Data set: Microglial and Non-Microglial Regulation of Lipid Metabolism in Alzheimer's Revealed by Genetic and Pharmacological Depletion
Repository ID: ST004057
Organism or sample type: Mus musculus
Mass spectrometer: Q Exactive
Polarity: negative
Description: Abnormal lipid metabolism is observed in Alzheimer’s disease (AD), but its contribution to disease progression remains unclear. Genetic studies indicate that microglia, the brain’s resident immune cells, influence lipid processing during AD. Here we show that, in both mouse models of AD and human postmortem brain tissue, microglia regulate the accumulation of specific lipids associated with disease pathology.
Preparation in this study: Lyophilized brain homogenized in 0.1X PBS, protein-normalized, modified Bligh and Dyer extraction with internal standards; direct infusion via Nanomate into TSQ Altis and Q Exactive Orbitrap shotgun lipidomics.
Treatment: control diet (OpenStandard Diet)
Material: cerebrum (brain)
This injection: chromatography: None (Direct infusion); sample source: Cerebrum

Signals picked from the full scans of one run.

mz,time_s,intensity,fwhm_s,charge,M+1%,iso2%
749.491,148,6.0e4,2,-,-,-
675.938,149,1.2e5,3,-,-,-
825.929,149,9.6e4,3,-,-,-
759.937,149,6.5e4,3,-,-,-
575.945,149,6.5e4,3,-,-,-
934.939,149,6.1e4,3,-,-,-
789.545,152,5.9e5,8,-,-,-
708.435,152,5.7e5,8,-,-,-
839.560,152,1.9e5,5,-,-,-
774.541,152,1.7e5,5,-,-,-
890.636,152,1.6e5,3,-,-,-
619.413,152,1.6e5,2,2,63,-
726.369,152,1.5e5,8,-,-,-
791.538,152,1.5e5,5,1,25,-
602.316,152,1.1e5,9,1,31,-
719.467,152,1.1e5,8,-,-,-
701.510,152,9.8e4,8,-,-,-
881.515,152,9.8e4,8,-,-,-
909.546,152,9.7e4,8,-,-,-
746.510,152,9.3e4,8,-,-,-
749.491,152,7.6e4,2,2,88,-
737.994,152,7.3e4,3,2,110,-
763.508,152,6.9e4,5,-,-,-
761.513,152,6.8e4,8,-,-,-
761.490,152,6.7e4,2,2,95,-
756.379,152,6.4e4,9,1,37,-
814.558,152,6.4e4,2,-,-,-
906.631,155,9.5e4,3,-,-,-
960.932,157,8.5e4,8,-,-,-
676.440,162,8.6e4,5,-,-,-
804.573,162,7.9e4,8,-,-,-
659.548,162,6.6e4,8,-,-,-
780.948,162,6.5e4,9,-,-,-
790.550,162,6.0e4,5,-,-,-
592.947,163,6.2e5,9,-,-,-
642.943,163,6.0e5,5,1,5,7
692.940,163,4.9e5,9,1,7,11
742.937,163,4.5e5,5,1,8,-
659.944,163,4.1e5,9,-,-,-
686.474,163,4.1e5,7,1,41,10
775.932,163,4.0e5,5,1,30,-
709.941,163,3.6e5,4,-,-,-
825.929,163,3.5e5,9,-,-,-
848.541,163,2.8e5,10,1,56,13
958.918,163,2.4e5,5,1,27,-
808.928,163,2.2e5,9,-,-,-
992.920,163,2.0e5,9,1,15,-
790.534,163,2.0e5,8,-,-,-
936.935,163,1.8e5,10,-,-,-
743.439,163,1.7e5,4,-,-,-
643.445,163,1.7e5,5,-,-,-
676.945,163,1.7e5,5,-,-,-
870.943,163,1.6e5,9,1,16,-
575.945,163,1.5e5,5,-,-,-
690.943,163,1.5e5,35,-,-,-
580.961,163,1.4e5,10,1,15,-
617.945,163,1.4e5,4,-,-,-
624.952,163,1.3e5,10,-,-,-
584.949,163,1.3e5,4,-,-,-
926.424,163,1.2e5,4,-,-,-
578.272,163,1.2e5,5,-,-,-
619.915,163,1.2e5,5,-,-,-
909.423,163,1.1e5,4,2,68,-
876.427,163,1.1e5,5,2,97,-
859.426,163,1.0e5,4,1,53,-
841.926,163,1.0e5,5,-,-,-
856.927,163,1.0e5,9,-,-,-
890.929,163,9.6e4,9,-,-,-
934.940,163,9.5e4,6,-,-,-
804.515,163,9.2e4,9,1,55,-
825.545,163,9.0e4,9,-,-,-
990.921,163,9.0e4,7,-,-,-
976.420,163,8.7e4,4,2,73,-
762.505,163,8.7e4,7,-,-,-
628.369,163,8.7e4,10,-,-,-
924.923,163,8.5e4,5,-,-,-
810.942,163,8.4e4,10,-,-,-
868.947,163,8.0e4,5,-,-,-
974.914,163,7.7e4,4,-,-,-
968.941,163,7.5e4,4,-,-,-
724.943,163,7.4e4,10,-,-,-
941.802,163,7.4e4,6,1,63,-
775.545,163,7.2e4,7,1,50,-
893.427,163,7.2e4,5,-,-,-
726.541,163,6.8e4,6,-,-,-
862.605,163,6.7e4,4,1,69,-
750.542,163,6.6e4,7,1,48,-
863.562,163,6.6e4,7,1,50,-
943.424,163,6.4e4,3,-,-,-
658.937,163,6.3e4,4,-,-,-
993.421,163,6.2e4,3,-,-,-
686.855,163,5.9e4,4,-,-,-
660.446,163,1.3e5,5,-,-,-
817.932,163,6.4e4,7,-,-,-
885.546,164,1.8e6,7,1,53,-
788.542,164,1.2e6,7,-,-,-
693.468,164,8.7e5,7,1,39,10
888.620,164,6.0e5,6,1,55,25
778.511,164,5.7e5,7,1,45,9
609.947,164,4.9e5,10,1,11,-
857.515,164,4.2e5,8,1,47,13
883.531,164,3.4e5,10,-,-,-
744.479,164,3.3e5,8,1,42,-
709.438,164,2.2e5,10,1,37,-
759.937,164,2.1e5,10,-,-,-
626.948,164,2.0e5,9,-,-,-
794.544,164,1.9e5,7,1,40,-
747.515,164,1.8e5,7,1,29,-
811.529,164,1.8e5,7,1,23,-
787.529,164,1.8e5,10,-,-,-
566.440,164,1.7e5,7,-,-,-
758.930,164,1.6e5,10,-,-,-
766.536,164,1.5e5,8,1,51,63
972.831,164,1.5e5,8,-,-,-
790.936,164,1.2e5,10,1,62,-
837.534,164,1.2e5,6,-,-,-
708.935,164,1.1e5,4,-,-,-
776.434,164,1.1e5,4,2,108,-
673.479,164,1.0e5,8,-,-,-
680.954,164,1.0e5,10,-,-,-
808.547,164,9.3e4,7,-,-,-
878.601,164,9.2e4,6,1,48,-
906.631,164,8.9e4,6,1,58,-
667.942,164,8.9e4,9,-,-,-
904.615,164,8.9e4,6,1,48,-
701.510,164,8.3e4,7,-,-,-
816.573,164,8.2e4,7,1,53,-
767.935,164,7.3e4,5,-,-,-
709.368,164,7.3e4,7,1,36,-
750.934,164,7.2e4,4,-,-,-
833.550,164,7.1e4,7,-,-,-
833.515,164,6.5e4,7,-,-,-
809.429,164,6.5e4,9,-,-,-
756.934,164,6.4e4,10,-,-,-
574.955,164,6.1e4,9,-,-,-
938.830,164,6.0e4,8,-,-,-
891.921,172,1.2e5,2,-,-,-
610.449,172,1.2e5,8,-,-,-
726.437,172,9.5e4,8,-,-,-
641.946,172,9.3e4,3,-,-,-
760.440,172,7.1e4,3,-,-,-
634.946,172,6.7e4,9,-,-,-
717.939,172,6.5e4,3,-,-,-
889.624,174,2.4e5,7,-,-,-
874.928,174,6.4e4,3,-,-,-
906.632,174,6.1e4,5,-,-,-
608.951,175,1.2e5,5,-,-,-
890.637,182,9.1e4,4,-,-,-
909.927,182,7.8e4,16,-,-,-
926.424,182,1.1e5,16,-,-,-
826.431,184,1.3e5,10,-,-,-
959.420,184,1.1e5,8,1,20,-
658.949,184,8.8e4,4,-,-,-
909.547,184,8.2e4,3,-,-,-
760.439,184,8.0e4,12,-,-,-
810.437,184,7.9e4,3,-,-,-
863.563,184,6.3e4,4,-,-,-
626.443,184,6.1e4,13,-,-,-
924.922,184,6.0e4,16,-,-,-
791.935,186,6.9e4,12,-,-,-
842.930,190,2.8e5,16,-,-,-
858.925,190,2.4e5,16,-,-,-
975.919,190,2.3e5,12,-,-,-
760.946,190,1.3e5,17,1,21,-
708.935,190,1.1e5,8,-,-,-
619.413,190,1.1e5,4,2,63,-
976.421,190,8.0e4,7,-,-,-
968.941,190,6.7e4,13,-,-,-
934.941,190,6.1e4,4,-,-,-
565.437,190,5.9e5,8,-,-,-
559.951,190,5.0e5,16,-,-,-
725.936,190,3.6e5,13,-,-,-
675.939,190,3.1e5,16,-,-,-
908.922,190,3.1e5,8,-,-,-
576.952,190,2.6e5,16,-,-,-
925.923,190,2.6e5,16,1,68,-
567.434,190,1.9e5,6,-,-,-
693.444,190,1.6e5,8,-,-,-
809.934,190,1.6e5,12,-,-,-
560.453,190,1.3e5,16,-,-,-
793.435,190,1.3e5,3,-,-,-
590.949,190,1.3e5,16,-,-,-
593.448,190,1.3e5,12,-,-,-
558.953,190,1.2e5,14,-,-,-
608.951,190,1.1e5,4,-,-,-
741.940,190,8.2e4,15,-,-,-
956.920,190,7.1e4,12,1,65,-
910.936,190,6.1e4,12,-,-,-
577.453,190,5.9e4,14,-,-,-
791.935,191,6.7e4,5,-,-,-
678.432,193,3.7e6,6,1,38,8
834.526,193,3.6e6,6,1,52,13
986.835,193,2.5e6,17,1,19,-
885.546,193,1.5e6,6,1,56,15
886.842,193,1.2e6,17,1,18,2
788.542,193,1.0e6,6,1,46,19
693.468,193,8.1e5,6,1,39,8
888.620,193,5.8e5,3,1,50,23
778.511,193,5.4e5,6,1,47,13
708.435,193,3.9e5,6,1,51,27
